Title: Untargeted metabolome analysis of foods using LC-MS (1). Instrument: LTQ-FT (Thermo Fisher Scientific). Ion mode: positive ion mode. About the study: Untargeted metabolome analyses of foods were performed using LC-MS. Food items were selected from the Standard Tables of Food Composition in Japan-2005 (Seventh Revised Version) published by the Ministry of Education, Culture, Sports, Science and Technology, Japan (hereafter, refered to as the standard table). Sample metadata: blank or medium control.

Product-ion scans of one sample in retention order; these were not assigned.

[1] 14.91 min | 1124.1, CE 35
strong (>30%): 388.3

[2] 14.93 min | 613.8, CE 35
strong (>30%): 473.2 613.6
medium (5-30%): 467.0

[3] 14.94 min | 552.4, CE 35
strong (>30%): 255.2 373.2 452.3 515.7 517.2 522.1
medium (5-30%): 239.3 355.1 415.0 524.8

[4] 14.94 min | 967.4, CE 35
strong (>30%): 578.8

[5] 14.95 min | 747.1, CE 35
strong (>30%): 611.1
medium (5-30%): 368.5

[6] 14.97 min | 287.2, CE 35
strong (>30%): 84.9 199.2
medium (5-30%): 160.9 187.9 189.1

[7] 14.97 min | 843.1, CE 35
strong (>30%): 603.2 654.5 721.5

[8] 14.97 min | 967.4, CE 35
strong (>30%): 362.9 622.1

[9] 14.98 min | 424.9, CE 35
strong (>30%): 154.9 233.2 235.1 402.1
medium (5-30%): 181.2 379.2 409.7

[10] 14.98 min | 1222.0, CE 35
strong (>30%): 666.2 990.1 1090.0 1091.2 1222.1
medium (5-30%): 544.4 653.9 878.2 978.1 979.0 990.9

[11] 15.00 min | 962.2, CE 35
strong (>30%): 583.9
medium (5-30%): 292.3 770.2 962.0

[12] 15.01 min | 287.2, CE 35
strong (>30%): 124.9 199.2 222.9 225.1 246.0 269.1
medium (5-30%): 97.0 145.2 175.0 186.0

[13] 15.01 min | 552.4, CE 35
strong (>30%): 313.4 425.0 515.7 521.5 535.2 542.7
medium (5-30%): 476.4 510.9 533.8 552.7

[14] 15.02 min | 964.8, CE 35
strong (>30%): 918.1

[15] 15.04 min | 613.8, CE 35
strong (>30%): 158.6 386.8 419.5 596.0

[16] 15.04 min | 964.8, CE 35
strong (>30%): 816.9 900.6 959.2

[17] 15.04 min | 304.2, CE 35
strong (>30%): 262.9 286.8
medium (5-30%): 240.8 285.9

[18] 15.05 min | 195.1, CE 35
strong (>30%): 138.1
medium (5-30%): 88.9 133.1 150.9 154.0 177.0 178.6

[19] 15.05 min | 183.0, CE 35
strong (>30%): 141.9
weak (<5%): 165.0

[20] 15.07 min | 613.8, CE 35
strong (>30%): 577.0

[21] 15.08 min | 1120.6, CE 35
strong (>30%): 890.1 1030.0
medium (5-30%): 636.2 990.3

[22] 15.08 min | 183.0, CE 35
strong (>30%): 141.8

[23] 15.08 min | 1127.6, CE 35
strong (>30%): 972.3

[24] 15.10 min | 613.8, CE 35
strong (>30%): 283.2 486.6
medium (5-30%): 613.6

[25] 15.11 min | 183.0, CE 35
strong (>30%): 141.8

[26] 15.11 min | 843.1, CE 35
strong (>30%): 222.6 261.8 364.6 823.1

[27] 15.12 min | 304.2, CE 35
strong (>30%): 286.2 287.0
medium (5-30%): 122.1 206.1 259.0 262.8 280.9 283.6
weak (<5%): 245.9 291.8

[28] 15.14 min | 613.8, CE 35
strong (>30%): 570.7 595.9 605.3
medium (5-30%): 355.4

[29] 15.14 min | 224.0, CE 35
strong (>30%): 183.0 207.1
medium (5-30%): 106.0 203.0 208.1

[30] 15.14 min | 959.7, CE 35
strong (>30%): 940.9

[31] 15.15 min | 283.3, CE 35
strong (>30%): 247.3 265.2
medium (5-30%): 89.0 92.9 128.8 132.9 135.0 149.1 155.0 163.0 173.0 177.1 191.4 213.3 219.1 241.8 255.2 267.2
weak (<5%): 121.0 151.1 195.1 225.1

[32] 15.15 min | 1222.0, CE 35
strong (>30%): 978.1 1090.1 1222.2
medium (5-30%): 547.6 666.2 766.1 767.3 778.3 877.9 890.1 991.2 1091.3
weak (<5%): 554.3

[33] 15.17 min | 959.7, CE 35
strong (>30%): 675.3 935.7

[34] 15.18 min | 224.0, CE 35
strong (>30%): 182.9 207.0
medium (5-30%): 178.2 179.8 193.1 196.0 206.0

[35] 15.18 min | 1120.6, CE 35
strong (>30%): 418.9 497.1 667.4 678.2 990.4 1102.6 1111.3

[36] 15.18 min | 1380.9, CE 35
strong (>30%): 494.1 956.3

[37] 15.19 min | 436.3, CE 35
strong (>30%): 391.1 392.1
medium (5-30%): 150.0 341.2 417.5 419.2 420.3

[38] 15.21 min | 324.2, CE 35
strong (>30%): 268.2

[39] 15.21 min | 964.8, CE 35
strong (>30%): 626.5 669.9 808.1
medium (5-30%): 930.0

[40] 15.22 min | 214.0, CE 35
strong (>30%): 172.9
medium (5-30%): 158.0 196.0
